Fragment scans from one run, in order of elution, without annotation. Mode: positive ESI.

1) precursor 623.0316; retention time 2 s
[125.993, 7];
[287.946, 7];
[331.957, 8];
[351.961, 12];
[393.967, 19];
[413.977, 19];
[415.974, 18];
[455.987, 17];
[475.996, 31];
[477.992, 31];
[540.007, 99];
[541.009, 12];
[558.016, 31];
[623.031, 100]

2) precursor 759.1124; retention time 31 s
[81.035, 6];
[121.065, 36];
[122.067, 10];
[138.090, 30];
[139.096, 6];
[150.003, 5];
[189.992, 6];
[415.141, 6];
[443.003, 3];
[452.262, 6];
[541.014, 4];
[622.027, 100];
[623.031, 23];
[624.053, 4]

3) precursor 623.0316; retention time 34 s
[269.933, 8];
[289.941, 15];
[329.965, 10];
[331.952, 17];
[393.969, 20];
[413.979, 17];
[415.973, 21];
[455.986, 16];
[475.990, 24];
[477.987, 28];
[540.005, 79];
[541.011, 10];
[558.014, 25];
[623.031, 100]

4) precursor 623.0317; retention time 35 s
[289.941, 9];
[349.960, 12];
[351.961, 11];
[393.972, 20];
[415.976, 15];
[455.986, 19];
[475.994, 15];
[477.989, 44];
[478.994, 10];
[540.005, 98];
[541.002, 12];
[558.017, 38];
[559.018, 8];
[623.031, 100]

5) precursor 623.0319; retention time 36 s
[331.950, 14];
[351.958, 15];
[393.969, 13];
[413.976, 9];
[415.970, 23];
[455.986, 50];
[457.983, 13];
[475.991, 32];
[477.989, 31];
[540.005, 93];
[541.008, 17];
[558.018, 27];
[559.018, 8];
[623.031, 100]

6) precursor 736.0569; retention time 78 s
[115.035, 20];
[324.951, 8];
[394.020, 10];
[407.241, 10];
[474.859, 8];
[512.874, 11];
[514.847, 8];
[570.851, 7];
[603.233, 9];
[644.014, 100];
[644.117, 13];
[645.025, 16];
[646.153, 9];
[653.460, 11]

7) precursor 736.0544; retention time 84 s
[92.047, 12];
[223.093, 11];
[226.044, 11];
[249.063, 12];
[257.079, 11];
[362.911, 12];
[414.805, 10];
[453.925, 13];
[498.751, 11];
[548.742, 11];
[640.250, 11];
[644.011, 100];
[644.098, 11];
[645.011, 35]

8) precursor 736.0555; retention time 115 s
[80.947, 7];
[115.038, 16];
[132.999, 9];
[336.887, 8];
[347.134, 8];
[427.093, 7];
[484.817, 7];
[544.699, 9];
[554.382, 8];
[555.037, 7];
[622.042, 7];
[644.014, 100];
[644.134, 9];
[645.006, 18]

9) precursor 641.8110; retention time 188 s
[86.097, 77];
[102.058, 91];
[129.101, 73];
[203.097, 75];
[282.223, 83];
[300.117, 74];
[322.183, 74];
[341.169, 80];
[343.142, 89];
[383.088, 77];
[462.245, 76];
[472.238, 100];
[496.671, 74];
[496.770, 74]

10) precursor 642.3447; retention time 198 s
[226.120, 100];
[241.081, 18];
[327.163, 17];
[355.158, 42];
[357.178, 20];
[373.177, 15];
[375.185, 25];
[381.183, 16];
[396.219, 18];
[472.243, 80];
[473.243, 30];
[498.269, 19];
[525.259, 16];
[624.346, 18]

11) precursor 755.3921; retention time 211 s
[136.079, 20];
[184.108, 26];
[185.112, 16];
[204.099, 37];
[212.102, 98];
[213.107, 18];
[229.153, 100];
[260.105, 31];
[316.149, 21];
[326.168, 19];
[413.202, 22];
[440.250, 67];
[527.235, 21];
[755.397, 33]

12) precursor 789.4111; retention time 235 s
[110.076, 14];
[129.126, 16];
[189.127, 17];
[286.139, 20];
[287.146, 19];
[301.109, 15];
[405.215, 14];
[431.190, 16];
[583.299, 20];
[601.292, 22];
[602.299, 17];
[714.389, 19];
[719.369, 15];
[789.406, 100]

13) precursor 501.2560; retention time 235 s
[132.104, 14];
[177.012, 15];
[183.145, 19];
[186.129, 14];
[213.085, 46];
[230.112, 100];
[233.127, 21];
[252.141, 22];
[269.168, 23];
[275.099, 17];
[303.210, 13];
[337.221, 36];
[390.213, 15];
[419.661, 14]

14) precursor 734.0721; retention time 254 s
[145.063, 10];
[145.094, 11];
[187.145, 12];
[218.116, 15];
[260.145, 11];
[286.692, 11];
[377.007, 12];
[378.116, 10];
[485.215, 11];
[525.706, 11];
[572.319, 10];
[620.154, 13];
[642.873, 10];
[644.009, 100]

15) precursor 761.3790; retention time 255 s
[49.064, 17];
[185.159, 16];
[203.102, 100];
[204.083, 18];
[313.092, 15];
[423.297, 16];
[429.244, 17];
[441.054, 14];
[484.287, 15];
[500.012, 17];
[568.185, 14];
[632.897, 14];
[638.043, 18];
[670.933, 15]

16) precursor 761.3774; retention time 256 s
[101.071, 9];
[159.093, 19];
[175.113, 10];
[185.170, 10];
[203.102, 100];
[205.076, 10];
[213.167, 12];
[302.172, 11];
[317.168, 9];
[363.100, 9];
[376.226, 10];
[492.996, 11];
[676.413, 9];
[708.106, 11]

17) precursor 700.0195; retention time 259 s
[120.080, 25];
[199.180, 36];
[217.080, 18];
[221.135, 16];
[223.109, 100];
[400.143, 17];
[410.766, 16];
[446.229, 17];
[458.132, 17];
[472.742, 16];
[524.267, 16];
[625.244, 17];
[644.003, 26];
[659.291, 21]

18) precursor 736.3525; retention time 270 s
[115.036, 9];
[145.063, 9];
[187.139, 7];
[261.152, 7];
[283.129, 8];
[321.309, 8];
[331.038, 7];
[373.132, 7];
[392.719, 8];
[394.063, 8];
[429.203, 7];
[580.040, 7];
[644.009, 100];
[645.010, 18]

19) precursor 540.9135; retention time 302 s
[153.001, 43];
[202.950, 11];
[209.061, 11];
[210.069, 56];
[226.062, 10];
[352.947, 55];
[353.948, 14];
[354.946, 63];
[379.033, 100];
[380.036, 30];
[381.030, 91];
[382.031, 21];
[444.921, 20];
[540.910, 30]

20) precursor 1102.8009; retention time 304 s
[379.854, 7];
[484.941, 7];
[540.913, 33];
[541.916, 23];
[542.911, 50];
[543.914, 17];
[560.899, 43];
[561.006, 9];
[561.899, 20];
[562.893, 100];
[562.976, 8];
[563.900, 27];
[564.893, 53];
[565.898, 12]

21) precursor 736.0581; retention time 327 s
[115.035, 31];
[115.051, 11];
[120.055, 11];
[130.999, 11];
[183.147, 11];
[184.068, 11];
[201.118, 12];
[239.104, 11];
[291.163, 14];
[365.111, 12];
[425.161, 12];
[474.222, 11];
[499.311, 11];
[644.011, 100]

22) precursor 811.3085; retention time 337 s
[136.087, 6];
[226.057, 4];
[242.893, 4];
[260.065, 4];
[281.166, 4];
[284.140, 5];
[291.190, 5];
[337.037, 4];
[381.102, 4];
[425.134, 100];
[426.137, 33];
[426.226, 5];
[427.141, 23];
[470.179, 4]

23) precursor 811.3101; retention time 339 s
[120.081, 3];
[196.062, 4];
[296.964, 4];
[315.189, 3];
[382.011, 4];
[409.156, 10];
[424.091, 4];
[425.135, 100];
[426.140, 23];
[427.138, 13];
[428.134, 4];
[487.315, 3];
[636.965, 3];
[734.861, 3]

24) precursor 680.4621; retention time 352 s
[84.082, 32];
[123.119, 26];
[155.080, 33];
[244.090, 33];
[255.053, 24];
[275.148, 30];
[284.180, 31];
[326.253, 30];
[415.230, 24];
[437.184, 34];
[441.918, 32];
[586.950, 37];
[622.033, 47];
[680.462, 100]

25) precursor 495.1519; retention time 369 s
[87.044, 15];
[119.062, 16];
[122.927, 12];
[129.056, 13];
[136.990, 12];
[184.075, 15];
[184.911, 11];
[230.107, 13];
[384.871, 12];
[423.489, 12];
[437.190, 100];
[438.199, 27];
[454.192, 11];
[458.251, 12]

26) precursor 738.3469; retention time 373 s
[320.187, 11];
[324.138, 6];
[377.254, 6];
[425.221, 6];
[437.193, 100];
[438.197, 49];
[438.255, 6];
[439.198, 15];
[440.945, 6];
[471.209, 6];
[501.364, 6];
[557.770, 5];
[603.950, 5];
[644.014, 21]

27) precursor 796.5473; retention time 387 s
[175.134, 40];
[209.121, 26];
[334.218, 26];
[353.057, 30];
[371.163, 25];
[382.244, 24];
[437.200, 24];
[442.232, 27];
[451.185, 24];
[529.254, 25];
[592.443, 24];
[791.599, 26];
[794.266, 26];
[796.543, 100]

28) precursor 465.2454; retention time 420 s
[83.086, 12];
[97.068, 17];
[123.117, 13];
[147.028, 13];
[174.026, 13];
[189.056, 15];
[230.964, 12];
[233.223, 15];
[296.291, 17];
[327.290, 16];
[355.838, 12];
[362.263, 12];
[397.305, 15];
[465.246, 100]

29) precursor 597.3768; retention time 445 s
[104.113, 10];
[133.067, 13];
[143.113, 7];
[156.952, 7];
[227.063, 8];
[228.220, 8];
[301.143, 35];
[302.139, 10];
[318.974, 7];
[319.225, 100];
[320.229, 24];
[443.131, 8];
[536.573, 8];
[595.382, 34]

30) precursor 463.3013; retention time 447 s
[173.041, 12];
[175.039, 10];
[206.928, 10];
[226.057, 11];
[227.123, 10];
[271.029, 11];
[305.020, 14];
[307.208, 11];
[339.263, 13];
[361.334, 10];
[363.279, 11];
[388.194, 10];
[461.342, 10];
[463.300, 100]

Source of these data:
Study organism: Homo sapiens
MS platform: maXis
Preparation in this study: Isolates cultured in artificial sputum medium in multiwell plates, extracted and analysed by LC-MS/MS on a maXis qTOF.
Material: culture
Medium: artificial sputum medium
Study: CF Strains ASM Media
